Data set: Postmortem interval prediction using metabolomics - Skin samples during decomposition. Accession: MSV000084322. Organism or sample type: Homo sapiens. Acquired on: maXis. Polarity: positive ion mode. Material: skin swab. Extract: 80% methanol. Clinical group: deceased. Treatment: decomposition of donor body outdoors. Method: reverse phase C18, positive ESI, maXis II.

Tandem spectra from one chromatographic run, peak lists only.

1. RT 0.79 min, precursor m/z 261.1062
102.057 ... 8
106.054 ... 6
137.062 ... 8
149.060 ... 6
161.094 ... 8
171.052 ... 6
171.076 ... 8
184.111 ... 7
189.101 ... 19
233.039 ... 7
242.154 ... 11
242.968 ... 6
243.110 ... 13
243.135 ... 28
243.172 ... 7
245.098 ... 8
259.036 ... 7
261.110 ... 100

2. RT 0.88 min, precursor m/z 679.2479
337.105 ... 40
338.109 ... 8
365.060 ... 5
365.133 ... 100
366.021 ... 4
366.142 ... 28

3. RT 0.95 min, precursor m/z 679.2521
337.103 ... 41
338.108 ... 14
365.136 ... 100
366.140 ... 18

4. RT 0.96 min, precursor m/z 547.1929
233.080 ... 12
234.085 ... 6
337.033 ... 6
337.105 ... 100
338.111 ... 25
339.108 ... 7

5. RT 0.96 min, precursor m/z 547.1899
233.077 ... 11
337.105 ... 100
338.097 ... 19

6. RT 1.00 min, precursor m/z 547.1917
233.080 ... 14
337.104 ... 100
338.114 ... 20
339.113 ... 4

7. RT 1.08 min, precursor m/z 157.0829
97.068 ... 9
111.028 ... 8
113.918 ... 3
141.049 ... 12
141.089 ... 6
157.082 ... 100

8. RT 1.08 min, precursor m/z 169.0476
95.086 ... 17
125.051 ... 4
169.045 ... 100

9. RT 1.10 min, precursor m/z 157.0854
85.868 ... 100
102.968 ... 82
108.085 ... 80
125.006 ... 92
128.082 ... 88

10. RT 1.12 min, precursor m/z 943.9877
437.986 ... 88
469.087 ... 17
486.878 ... 72
556.876 ... 47
566.206 ... 25
574.651 ... 21
621.990 ... 29
702.994 ... 47
827.793 ... 32
892.693 ... 100

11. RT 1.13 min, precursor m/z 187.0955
99.046 ... 52
105.030 ... 58
113.061 ... 53
141.960 ... 33
144.141 ... 40
169.078 ... 100
170.109 ... 40

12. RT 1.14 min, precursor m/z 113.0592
95.087 ... 27
113.058 ... 100

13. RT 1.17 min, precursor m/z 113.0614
85.061 ... 19
113.062 ... 100

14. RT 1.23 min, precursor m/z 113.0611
85.066 ... 14
113.063 ... 100

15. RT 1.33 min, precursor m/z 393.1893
167.089 ... 6
183.098 ... 12
199.086 ... 5
222.079 ... 6
225.163 ... 5
232.257 ... 6
233.045 ... 24
233.078 ... 100
234.060 ... 6
234.088 ... 14
235.005 ... 6
235.046 ... 7
235.063 ... 5
270.927 ... 5
337.075 ... 5
357.080 ... 6
376.171 ... 5
391.163 ... 6

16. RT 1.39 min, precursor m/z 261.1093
123.063 ... 7
142.054 ... 9
143.096 ... 5
182.149 ... 5
186.100 ... 6
197.017 ... 6
215.013 ... 6
225.114 ... 8
227.053 ... 3
244.155 ... 6
254.189 ... 6
261.110 ... 100

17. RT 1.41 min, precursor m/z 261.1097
103.124 ... 6
132.103 ... 4
143.107 ... 14
145.086 ... 6
163.024 ... 3
173.063 ... 5
184.130 ... 6
189.053 ... 7
202.145 ... 6
203.145 ... 5
242.097 ... 5
245.225 ... 3
259.101 ... 6
261.107 ... 100

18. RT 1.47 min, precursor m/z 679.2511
337.105 ... 51
338.110 ... 9
365.134 ... 100
366.139 ... 25
367.131 ... 4

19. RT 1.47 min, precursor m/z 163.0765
163.012 ... 10
163.029 ... 11
163.077 ... 100
163.154 ... 13

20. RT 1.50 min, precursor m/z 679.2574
337.103 ... 56
338.109 ... 10
365.130 ... 100
366.132 ... 30
367.131 ... 6

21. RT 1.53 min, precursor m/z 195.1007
157.105 ... 100
176.171 ... 71
177.092 ... 35

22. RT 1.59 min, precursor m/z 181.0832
97.970 ... 3
131.977 ... 4
159.974 ... 4
165.094 ... 4
177.973 ... 4
181.081 ... 100

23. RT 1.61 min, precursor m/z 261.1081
130.053 ... 6
132.106 ... 6
160.983 ... 6
163.121 ... 2
164.112 ... 8
173.038 ... 5
176.030 ... 5
191.104 ... 5
198.132 ... 6
200.121 ... 7
201.133 ... 6
214.142 ... 4
215.056 ... 6
225.107 ... 6
259.085 ... 4
261.107 ... 100

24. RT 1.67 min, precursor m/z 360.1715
105.031 ... 21
149.056 ... 7
163.076 ... 100
164.079 ... 9
188.989 ... 6
189.016 ... 7
199.053 ... 10
233.084 ... 8
236.061 ... 6
267.059 ... 5
271.145 ... 7
301.051 ... 8
313.015 ... 10
340.178 ... 5
357.212 ... 5
358.063 ... 5
358.173 ... 5
358.242 ... 8

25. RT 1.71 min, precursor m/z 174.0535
75.021 ... 12
127.064 ... 14
128.047 ... 11
130.120 ... 4
137.059 ... 31
146.064 ... 17
147.938 ... 3
155.073 ... 24
155.097 ... 25
156.043 ... 17
156.112 ... 9
156.126 ... 11
174.052 ... 100

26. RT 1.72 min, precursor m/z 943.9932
198.978 ... 12
265.068 ... 14
346.212 ... 8
495.465 ... 10
530.833 ... 6
545.965 ... 6
579.118 ... 5
652.366 ... 8
657.966 ... 10
660.196 ... 6
696.896 ... 6
731.087 ... 11
737.260 ... 7
753.036 ... 8
754.010 ... 8
756.939 ... 4
901.949 ... 5
943.999 ... 100

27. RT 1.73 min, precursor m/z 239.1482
86.107 ... 12
89.063 ... 11
91.053 ... 11
105.036 ... 16
133.062 ... 10
133.088 ... 29
134.084 ... 7
163.075 ... 48
176.995 ... 8
177.118 ... 12
178.075 ... 3
195.114 ... 8
205.088 ... 6
207.020 ... 8
221.081 ... 6
221.115 ... 15
223.081 ... 11
239.145 ... 100

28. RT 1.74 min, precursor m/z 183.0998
93.074 ... 11
97.067 ... 8
100.080 ... 12
116.040 ... 11
119.082 ... 7
141.958 ... 8
151.041 ... 7
155.114 ... 11
159.971 ... 19
166.052 ... 35
166.118 ... 9
167.085 ... 9
183.098 ... 100

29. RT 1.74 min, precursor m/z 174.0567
104.075 ... 16
109.067 ... 16
111.045 ... 12
128.963 ... 7
130.114 ... 10
137.058 ... 42
146.038 ... 17
146.064 ... 25
146.102 ... 19
150.021 ... 24
155.074 ... 24
174.056 ... 100

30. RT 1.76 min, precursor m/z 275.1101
99.038 ... 10
137.032 ... 11
163.152 ... 10
173.067 ... 9
183.109 ... 13
188.054 ... 10
201.078 ... 13
204.065 ... 10
212.178 ... 9
219.053 ... 9
228.159 ... 14
241.087 ... 11
246.032 ... 12
257.131 ... 11
265.054 ... 9
273.077 ... 9
273.247 ... 9
275.108 ... 100

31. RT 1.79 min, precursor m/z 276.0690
95.083 ... 4
165.148 ... 5
179.113 ... 6
184.140 ... 8
216.110 ... 6
223.135 ... 7
228.156 ... 21
233.082 ... 4
234.036 ... 8
253.044 ... 7
257.152 ... 6
258.023 ... 7
258.191 ... 11
259.065 ... 12
268.185 ... 7
273.005 ... 2
274.172 ... 4
276.068 ... 100

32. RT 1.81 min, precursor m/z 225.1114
112.077 ... 14
125.054 ... 12
179.067 ... 9
194.015 ... 10
225.113 ... 100

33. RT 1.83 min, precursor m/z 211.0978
105.032 ... 87
106.037 ... 22
111.077 ... 16
131.899 ... 11
137.007 ... 14
149.027 ... 19
149.056 ... 100
149.086 ... 23
150.065 ... 27
150.805 ... 5
151.055 ... 14
153.088 ... 10
159.081 ... 15
164.120 ... 11
192.013 ... 10
195.105 ... 16
195.129 ... 5

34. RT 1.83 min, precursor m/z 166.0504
84.959 ... 25
95.044 ... 26
95.085 ... 39
105.035 ... 23
119.087 ... 19
121.065 ... 20
122.076 ... 13
124.087 ... 8
138.047 ... 38
138.124 ... 26
141.976 ... 16
149.121 ... 13
166.052 ... 100

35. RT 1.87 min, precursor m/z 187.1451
103.088 ... 9
129.004 ... 7
132.023 ... 7
141.145 ... 4
142.100 ... 8
142.121 ... 3
146.967 ... 4
165.068 ... 5
168.102 ... 8
169.124 ... 8
169.136 ... 11
170.118 ... 9
170.146 ... 5
171.117 ... 3
179.018 ... 4
181.956 ... 9
187.143 ... 100

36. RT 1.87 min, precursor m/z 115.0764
114.094 ... 29
115.039 ... 23
115.071 ... 100
115.430 ... 5

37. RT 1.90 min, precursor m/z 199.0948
111.083 ... 57
114.972 ... 69
125.083 ... 100
155.107 ... 60
169.055 ... 82
181.093 ... 54

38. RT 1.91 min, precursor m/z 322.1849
129.051 ... 35
149.067 ... 45
170.089 ... 33
170.119 ... 24
171.025 ... 38
187.112 ... 32
189.062 ... 48
190.052 ... 39
191.075 ... 36
212.126 ... 25
237.126 ... 29
257.116 ... 34
257.146 ... 31
278.152 ... 27
287.090 ... 29
291.074 ... 28
303.147 ... 100
304.153 ... 31

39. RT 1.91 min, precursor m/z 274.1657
98.058 ... 9
125.098 ... 9
152.115 ... 9
154.070 ... 7
167.112 ... 12
170.103 ... 8
174.070 ... 14
182.159 ... 10
191.062 ... 11
192.136 ... 17
205.003 ... 10
228.160 ... 14
229.079 ... 8
230.148 ... 8
237.076 ... 12
256.149 ... 11
258.117 ... 10
274.162 ... 100

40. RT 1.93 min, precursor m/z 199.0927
113.062 ... 14
173.079 ... 13
180.105 ... 15
181.088 ... 15
181.119 ... 27
182.074 ... 14
183.112 ... 13
184.133 ... 9
199.096 ... 100

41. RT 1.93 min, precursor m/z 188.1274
111.040 ... 8
115.105 ... 9
123.084 ... 18
128.080 ... 15
128.102 ... 22
129.096 ... 10
130.073 ... 6
141.094 ... 7
151.064 ... 13
162.061 ... 13
169.038 ... 8
169.060 ... 6
169.090 ... 5
169.116 ... 5
170.073 ... 8
170.117 ... 16
171.151 ... 14
188.125 ... 100

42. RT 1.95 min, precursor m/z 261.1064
100.071 ... 37
161.058 ... 38
167.096 ... 40
171.102 ... 45
172.094 ... 35
179.074 ... 39
180.134 ... 37
182.119 ... 97
183.099 ... 38
184.124 ... 74
216.091 ... 40
242.176 ... 34
243.097 ... 45
243.175 ... 38
244.129 ... 100
244.160 ... 76
245.085 ... 46
259.168 ... 34

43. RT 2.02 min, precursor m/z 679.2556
337.105 ... 55
338.109 ... 9
365.133 ... 100
366.135 ... 30
367.139 ... 5

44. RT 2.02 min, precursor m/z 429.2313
98.069 ... 6
123.052 ... 9
130.069 ... 7
169.125 ... 7
186.090 ... 8
190.144 ... 52
191.141 ... 9
215.139 ... 100
217.146 ... 6
219.081 ... 7
238.116 ... 6
259.095 ... 6
273.059 ... 6
330.166 ... 10
383.237 ... 8
403.187 ... 6
410.997 ... 6
429.228 ... 37

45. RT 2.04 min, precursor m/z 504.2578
172.134 ... 12
190.143 ... 100
191.146 ... 10

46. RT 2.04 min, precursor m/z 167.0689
93.067 ... 8
102.969 ... 4
105.034 ... 8
107.085 ... 9
116.990 ... 14
139.043 ... 10
139.069 ... 10
140.075 ... 13
141.059 ... 10
144.001 ... 8
149.025 ... 21
167.068 ... 100

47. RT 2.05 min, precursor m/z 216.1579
99.053 ... 62
123.043 ... 53
137.062 ... 56
137.105 ... 50
153.059 ... 69
158.113 ... 50
158.151 ... 21
161.084 ... 38
165.093 ... 66
170.076 ... 50
170.157 ... 100
172.099 ... 51
181.041 ... 29
184.778 ... 16
187.088 ... 47
189.045 ... 30
198.071 ... 30
199.016 ... 82

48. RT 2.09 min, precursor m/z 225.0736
145.065 ... 33
151.122 ... 46
165.058 ... 31
165.122 ... 44
166.045 ... 35
167.078 ... 38
183.013 ... 50
187.030 ... 57
189.082 ... 35
190.056 ... 66
191.123 ... 38
195.066 ... 44
207.058 ... 96
207.079 ... 78
207.116 ... 29
208.047 ... 33
208.096 ... 46
219.052 ... 100

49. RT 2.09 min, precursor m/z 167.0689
77.030 ... 4
91.050 ... 7
99.038 ... 5
107.032 ... 8
119.124 ... 2
125.084 ... 8
139.075 ... 18
141.048 ... 9
167.068 ... 100

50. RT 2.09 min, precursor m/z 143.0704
97.065 ... 100
115.071 ... 40
125.064 ... 75

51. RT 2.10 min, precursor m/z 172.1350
97.063 ... 62
107.081 ... 74
110.094 ... 62
111.041 ... 75
111.095 ... 63
112.113 ... 67
115.084 ... 45
125.097 ... 51
126.097 ... 72
132.001 ... 100
142.080 ... 61
154.113 ... 34
155.110 ... 71

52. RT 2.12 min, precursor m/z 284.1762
89.057 ... 24
111.118 ... 30
121.088 ... 29
133.073 ... 59
133.093 ... 100
163.102 ... 37
167.069 ... 24
177.105 ... 42
177.165 ... 29
180.144 ... 39
181.148 ... 25
195.111 ... 31
199.063 ... 29
247.138 ... 24
247.243 ... 52
265.243 ... 50
267.072 ... 24
267.178 ... 24

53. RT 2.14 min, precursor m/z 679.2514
337.053 ... 7
337.104 ... 67
338.105 ... 11
365.133 ... 100
366.090 ... 4
366.140 ... 34

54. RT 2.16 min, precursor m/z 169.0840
109.021 ... 5
123.086 ... 4
126.028 ... 5
141.978 ... 6
152.053 ... 1
154.031 ... 6
169.084 ... 100

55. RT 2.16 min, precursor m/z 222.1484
95.079 ... 5
125.052 ... 4
126.021 ... 4
159.073 ... 5
163.045 ... 4
176.063 ... 3
180.078 ... 5
197.014 ... 7
217.034 ... 3
222.150 ... 100

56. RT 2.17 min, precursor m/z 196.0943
84.048 ... 37
105.019 ... 92
138.076 ... 100
150.054 ... 44
153.146 ... 40
167.874 ... 25
179.047 ... 84
179.107 ... 56
180.102 ... 63
196.095 ... 81

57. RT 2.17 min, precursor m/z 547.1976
186.095 ... 5
204.157 ... 39
205.156 ... 6
231.064 ... 4
233.039 ... 4
233.078 ... 11
299.118 ... 6
337.105 ... 100
338.078 ... 6
338.109 ... 20

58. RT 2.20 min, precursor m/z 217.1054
95.076 ... 5
97.063 ... 7
125.065 ... 4
143.069 ... 7
145.091 ... 4
145.110 ... 5
146.117 ... 6
154.096 ... 5
154.110 ... 4
161.079 ... 7
164.077 ... 6
180.124 ... 8
180.140 ... 9
183.109 ... 7
198.149 ... 30
199.091 ... 6
201.071 ... 6
217.106 ... 100

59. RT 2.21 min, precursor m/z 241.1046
101.016 ... 6
105.035 ... 10
139.028 ... 6
154.098 ... 8
163.031 ... 7
167.122 ... 6
175.084 ... 7
183.071 ... 6
193.055 ... 6
198.148 ... 7
211.101 ... 8
222.075 ... 6
222.127 ... 12
223.076 ... 6
223.105 ... 7
223.132 ... 6
225.150 ... 14
241.101 ... 100

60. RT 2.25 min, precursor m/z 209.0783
92.053 ... 7
105.032 ... 13
149.059 ... 6
162.125 ... 11
190.122 ... 100
191.118 ... 13
193.968 ... 5
194.052 ... 6
209.078 ... 98

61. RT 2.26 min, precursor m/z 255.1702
88.069 ... 7
109.106 ... 6
127.060 ... 7
155.085 ... 8
163.069 ... 7
169.013 ... 6
182.003 ... 7
191.158 ... 6
192.107 ... 8
196.141 ... 7
208.099 ... 9
211.073 ... 6
219.142 ... 21
237.027 ... 6
237.152 ... 24
238.147 ... 10
248.070 ... 8
255.173 ... 100

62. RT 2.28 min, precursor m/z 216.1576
86.065 ... 8
97.060 ... 7
109.099 ... 9
111.084 ... 8
115.069 ... 8
148.003 ... 7
157.087 ... 6
161.050 ... 9
170.155 ... 14
181.083 ... 13
181.124 ... 9
182.085 ... 8
198.113 ... 8
198.149 ... 40
199.103 ... 9
199.118 ... 7
199.156 ... 11
216.155 ... 100

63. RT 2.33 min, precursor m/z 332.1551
89.064 ... 6
105.032 ... 7
121.104 ... 6
149.059 ... 100
150.058 ... 13
159.100 ... 5
183.130 ... 5
205.140 ... 5
223.169 ... 6
251.144 ... 6
268.137 ... 5
286.173 ... 6
314.190 ... 6
315.129 ... 13
316.172 ... 8
316.202 ... 10
330.175 ... 7
330.206 ... 8

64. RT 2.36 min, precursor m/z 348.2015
116.076 ... 14
130.079 ... 14
149.090 ... 11
177.024 ... 11
184.094 ... 9
185.058 ... 11
185.076 ... 14
198.148 ... 14
231.042 ... 11
237.213 ... 15
290.194 ... 20
329.205 ... 11
330.114 ... 11
330.201 ... 17
346.163 ... 13
346.195 ... 11
346.225 ... 9
348.201 ... 100

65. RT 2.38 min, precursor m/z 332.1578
105.030 ... 8
146.027 ... 8
146.048 ... 23
149.061 ... 100
150.061 ... 8
187.152 ... 6
201.124 ... 16
206.094 ... 5
233.134 ... 6
237.122 ... 9
250.139 ... 5
286.158 ... 9
313.195 ... 6
313.212 ... 5
314.201 ... 16
315.129 ... 5
315.228 ... 5
330.167 ... 10

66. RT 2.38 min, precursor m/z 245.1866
86.088 ... 54
123.050 ... 51
131.035 ... 44
149.052 ... 60
153.097 ... 50
166.114 ... 40
169.125 ... 67
183.107 ... 38
187.090 ... 53
188.042 ... 49
203.034 ... 86
216.061 ... 39
219.056 ... 44
226.150 ... 100
227.107 ... 50
227.157 ... 38
228.146 ... 59
229.163 ... 42

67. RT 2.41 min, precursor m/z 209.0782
90.056 ... 3
91.056 ... 4
105.036 ... 1
124.062 ... 1
125.092 ... 1
132.107 ... 1
148.067 ... 1
149.062 ... 2
151.084 ... 1
153.084 ... 1
162.096 ... 1
163.142 ... 1
166.088 ... 1
190.085 ... 14
191.080 ... 1
191.113 ... 1
192.070 ... 1
209.078 ... 100

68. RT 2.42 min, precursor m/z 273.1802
88.117 ... 8
91.049 ... 6
96.086 ... 6
100.074 ... 7
101.061 ... 8
105.031 ... 6
121.100 ... 7
212.166 ... 9
214.183 ... 8
226.170 ... 7
228.157 ... 12
239.034 ... 8
251.083 ... 7
255.171 ... 11
256.119 ... 12
256.192 ... 7
257.204 ... 8
273.181 ... 100

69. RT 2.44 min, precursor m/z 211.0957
96.047 ... 3
105.035 ... 23
107.036 ... 4
123.107 ... 5
129.830 ... 3
148.079 ... 4
149.055 ... 29
153.078 ... 3
166.053 ... 3
167.105 ... 3
192.034 ... 4
192.076 ... 4
193.032 ... 2
193.082 ... 6
194.099 ... 4
194.133 ... 4
195.090 ... 5
211.094 ... 100

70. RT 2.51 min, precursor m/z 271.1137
112.089 ... 9
126.102 ... 4
156.138 ... 7
160.996 ... 5
165.148 ... 4
178.057 ... 4
182.060 ... 5
244.091 ... 4
252.145 ... 4
252.167 ... 7
254.103 ... 5
254.176 ... 4
255.172 ... 5
262.086 ... 5
265.057 ... 4
269.107 ... 5
269.192 ... 26
271.117 ... 100

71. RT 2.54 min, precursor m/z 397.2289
170.120 ... 5
194.115 ... 5
210.073 ... 6
210.110 ... 100
211.112 ... 12
335.158 ... 5
395.169 ... 6
395.212 ... 8
397.223 ... 7

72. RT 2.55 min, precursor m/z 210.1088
98.105 ... 5
104.995 ... 13
105.025 ... 13
105.070 ... 5
126.052 ... 6
133.100 ... 5
148.026 ... 7
149.059 ... 70
150.067 ... 5
179.852 ... 8
183.137 ... 4
191.093 ... 6
191.125 ... 7
193.006 ... 4
193.093 ... 5
193.130 ... 8
194.121 ... 5
210.107 ... 100

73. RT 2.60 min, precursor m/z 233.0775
91.050 ... 2
104.077 ... 2
105.038 ... 2
153.128 ... 3
157.101 ... 2
168.116 ... 3
178.090 ... 3
178.988 ... 3
185.031 ... 4
185.102 ... 3
186.112 ... 2
189.065 ... 3
195.108 ... 2
196.106 ... 3
214.100 ... 4
214.110 ... 4
216.138 ... 2
233.075 ... 100

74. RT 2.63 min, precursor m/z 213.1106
85.028 ... 6
86.066 ... 6
95.089 ... 6
97.069 ... 7
126.054 ... 6
141.058 ... 6
150.057 ... 9
150.102 ... 6
151.070 ... 7
152.113 ... 6
167.998 ... 5
168.048 ... 6
175.093 ... 7
184.139 ... 6
195.033 ... 13
195.147 ... 6
197.111 ... 5
213.113 ... 100
